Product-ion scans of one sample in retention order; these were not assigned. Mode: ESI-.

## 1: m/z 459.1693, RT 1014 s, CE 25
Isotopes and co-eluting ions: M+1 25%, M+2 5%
202.0788:100 202.1013:9 202.1074:5 202.1134:3 269.2126:4 459.1705:12

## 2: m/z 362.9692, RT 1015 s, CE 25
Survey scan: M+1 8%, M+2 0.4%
118.9923:17 168.9893:58 202.0788:100 202.1012:12 202.1075:6 202.8879:2 318.9797:56 319.9828:4

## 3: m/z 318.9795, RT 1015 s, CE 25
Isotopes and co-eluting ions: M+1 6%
118.9923:39 168.9893:100 202.0788:72 202.1012:9 202.1074:4 318.9797:80

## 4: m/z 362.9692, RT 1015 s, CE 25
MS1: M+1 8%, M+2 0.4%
118.9924:12 168.9894:37 202.0384:3 202.0788:100 202.1011:11 202.1079:5 202.1136:4 318.9796:36 319.9838:2

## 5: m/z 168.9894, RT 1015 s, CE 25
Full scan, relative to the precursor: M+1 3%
51.0130:3 79.0765:2 81.0652:3 88.0404:2 168.9894:100

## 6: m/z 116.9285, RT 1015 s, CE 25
61.9301:1 71.0501:1 73.0291:20 99.0085:2 99.9255:46 116.9282:100

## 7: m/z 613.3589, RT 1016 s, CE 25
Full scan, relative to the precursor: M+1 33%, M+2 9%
202.0788:100 202.1012:10 202.1074:5 202.1135:3

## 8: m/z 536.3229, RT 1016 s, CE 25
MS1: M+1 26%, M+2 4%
202.0499:9 202.0788:100 202.1011:10 202.1144:3 202.8886:4

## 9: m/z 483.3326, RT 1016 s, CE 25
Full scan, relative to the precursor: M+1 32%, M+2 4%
202.0788:100 202.1013:10 202.1137:2 483.3336:12

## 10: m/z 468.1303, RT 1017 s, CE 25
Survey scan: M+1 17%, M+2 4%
202.0257:2 202.0501:6 202.0788:100 202.1013:9 202.1137:3 202.8885:2 291.0175:3 376.1195:8 377.1202:2 378.1356:6 394.1305:14 395.1331:3 421.2603:17 422.1256:8 422.2637:10 423.2120:4 423.2756:7 440.1365:8 441.1364:2

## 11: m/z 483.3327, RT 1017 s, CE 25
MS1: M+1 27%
202.0788:100 202.1012:10 202.1136:3 202.8870:2 483.3334:3

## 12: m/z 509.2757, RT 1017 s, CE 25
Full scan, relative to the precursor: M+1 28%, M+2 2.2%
72.9927:3 113.0242:5 131.0349:2 193.0354:27 202.0448:3 202.0497:10 202.0788:100 202.1011:9 464.3024:2 509.2760:30

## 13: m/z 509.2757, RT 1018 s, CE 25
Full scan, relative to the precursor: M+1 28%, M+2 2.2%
113.0241:3 193.0354:15 194.0386:2 202.0451:2 202.0497:8 202.0788:100 202.1012:10 202.1073:4 202.1145:3 202.8882:3 509.2767:8

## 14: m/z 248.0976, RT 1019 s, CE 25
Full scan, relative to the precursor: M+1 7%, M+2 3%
179.0270:4 180.0352:7 202.0432:4 202.0788:100 202.1011:10 202.1080:5 248.0976:11

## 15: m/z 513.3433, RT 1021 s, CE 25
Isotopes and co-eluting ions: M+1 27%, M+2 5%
202.0788:100 202.1011:11 202.1074:4 202.8872:3

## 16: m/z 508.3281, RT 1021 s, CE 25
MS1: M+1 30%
193.0354:11 202.0380:3 202.0788:100 202.1012:10 202.1073:4 202.1137:4 202.8883:2 464.3027:3 508.3296:12

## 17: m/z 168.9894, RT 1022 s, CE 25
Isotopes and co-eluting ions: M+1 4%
53.0837:3 88.6843:3 141.3471:3 159.1570:3 168.9893:100

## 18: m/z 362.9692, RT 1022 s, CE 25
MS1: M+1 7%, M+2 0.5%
118.9923:14 168.9893:49 202.0788:100 202.1012:11 202.1075:7 202.8877:2 318.9796:49

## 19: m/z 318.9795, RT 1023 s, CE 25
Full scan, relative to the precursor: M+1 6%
118.9923:44 168.9893:100 202.0788:68 202.1009:7 202.1075:4 318.9797:78

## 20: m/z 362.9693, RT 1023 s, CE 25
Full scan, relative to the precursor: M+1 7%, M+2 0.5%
118.9923:13 168.9893:39 202.0440:4 202.0788:100 202.0959:13 202.1009:10 202.1075:6 202.1141:2 202.1190:2 318.9798:29 319.9831:3

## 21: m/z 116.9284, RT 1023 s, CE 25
59.0135:2 71.0498:1 73.0291:22 93.9660:1 99.0086:2 99.9255:50 116.9282:100

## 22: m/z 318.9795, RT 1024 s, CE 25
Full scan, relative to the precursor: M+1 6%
118.9923:37 168.9893:83 169.9928:4 202.0387:3 202.0788:100 202.1009:10 202.1075:5 202.1137:5 202.8881:3 318.9798:70

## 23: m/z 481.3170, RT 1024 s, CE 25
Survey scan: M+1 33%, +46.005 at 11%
89.0240:2 202.0442:4 202.0788:100 202.1009:9 202.1077:4 202.8884:4 481.3184:13

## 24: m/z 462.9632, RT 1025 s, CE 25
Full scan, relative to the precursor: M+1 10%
202.0439:7 202.0500:5 202.0788:100 202.1011:10 202.1076:5 202.1198:2

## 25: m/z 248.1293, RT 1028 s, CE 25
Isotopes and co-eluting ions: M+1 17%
100.0765:3 147.0452:2 164.0716:13 202.0387:3 202.0428:3 202.0788:100 202.1012:10 202.1074:4 202.1134:3 202.8883:3 248.1295:6

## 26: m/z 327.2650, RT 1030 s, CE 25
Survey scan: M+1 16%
145.0980:6 202.0788:100 202.1011:9 202.1075:4 202.1136:4 202.8876:3 327.2656:32

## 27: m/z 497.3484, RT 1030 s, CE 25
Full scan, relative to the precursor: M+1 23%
202.0380:3 202.0788:100 202.1012:10 202.1078:4 202.1136:4 451.3072:4

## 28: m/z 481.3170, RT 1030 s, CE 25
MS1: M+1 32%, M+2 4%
202.0500:9 202.0788:100 202.1011:10 202.1143:3 481.3177:3

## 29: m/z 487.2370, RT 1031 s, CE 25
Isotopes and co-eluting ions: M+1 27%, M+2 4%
96.9599:8 201.0703:1 202.0503:2 202.0788:27 202.1011:2 202.1138:1 487.2372:100

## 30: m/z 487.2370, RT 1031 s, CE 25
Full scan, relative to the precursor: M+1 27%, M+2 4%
96.9599:23 202.0318:2 202.0499:6 202.0788:69 202.1011:7 202.1136:2 202.8877:2 487.2372:100

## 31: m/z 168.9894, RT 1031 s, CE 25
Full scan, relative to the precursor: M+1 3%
52.7281:2 59.1137:2 67.3470:2 78.0131:2 84.6242:2 93.8074:2 102.7753:2 118.9529:2 168.9893:100

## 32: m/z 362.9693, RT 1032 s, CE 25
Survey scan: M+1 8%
118.9924:19 168.9893:54 202.0788:100 202.1009:10 202.1075:6 202.1136:4 318.9798:55 319.9837:3

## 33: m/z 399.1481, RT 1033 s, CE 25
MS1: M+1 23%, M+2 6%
96.9598:2 202.0389:3 202.0427:3 202.0502:8 202.0788:100 202.1012:11 202.1074:4 202.1135:3 369.1382:4 399.1483:2

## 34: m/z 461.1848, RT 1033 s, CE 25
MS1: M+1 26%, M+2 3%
202.0385:3 202.0501:8 202.0788:100 202.1011:9 202.1075:4 202.1135:4 202.8877:3 461.1861:30

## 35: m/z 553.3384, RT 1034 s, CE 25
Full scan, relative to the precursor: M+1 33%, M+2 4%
201.0707:2 202.0788:100 202.1010:10 202.1074:4 202.8894:3 463.2149:5 507.2065:15 508.2098:6 553.3400:22

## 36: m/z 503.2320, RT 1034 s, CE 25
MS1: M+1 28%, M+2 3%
202.0380:2 202.0788:72 202.1012:7 202.1074:3 202.8882:2 407.2803:8 503.2320:100

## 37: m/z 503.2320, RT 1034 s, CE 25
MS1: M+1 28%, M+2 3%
202.0503:9 202.0788:100 202.1011:10 202.1078:3 202.8866:4 407.2796:6 408.2827:4 503.2320:49

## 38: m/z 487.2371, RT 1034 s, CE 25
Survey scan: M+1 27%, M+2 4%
96.9598:9 202.0428:2 202.0788:100 202.0960:13 202.1007:10 202.1080:6 202.1128:3 202.8847:2

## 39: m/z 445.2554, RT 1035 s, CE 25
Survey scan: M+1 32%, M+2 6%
128.0350:3 202.0256:2 202.0446:5 202.0497:7 202.0788:100 202.1012:10 202.1074:5 202.8870:2

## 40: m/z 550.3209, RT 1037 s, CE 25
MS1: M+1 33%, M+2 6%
120.0122:28 201.0710:2 202.0437:6 202.0502:7 202.0788:100 202.1012:11 202.1075:4 429.3015:6 550.3224:13

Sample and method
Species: Homo sapiens
MS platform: Thermo Fisher Scientific Orbitrap Fusion
Extract: methanol
Material: infant stool
Clinical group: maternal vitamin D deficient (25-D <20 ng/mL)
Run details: chromatography: Reversed phase; Phenomenex Luna C18 (100 mm x 1 mm, 3-micron, 100 angstrom Pore); vitamin d status: Low; sample source: Infant Stool MS Ionization
Project: Maternal Vitamin D Status Influences Neuroactive Metabolites in Breast Milk and Shapes the Infant Gut Metabolome
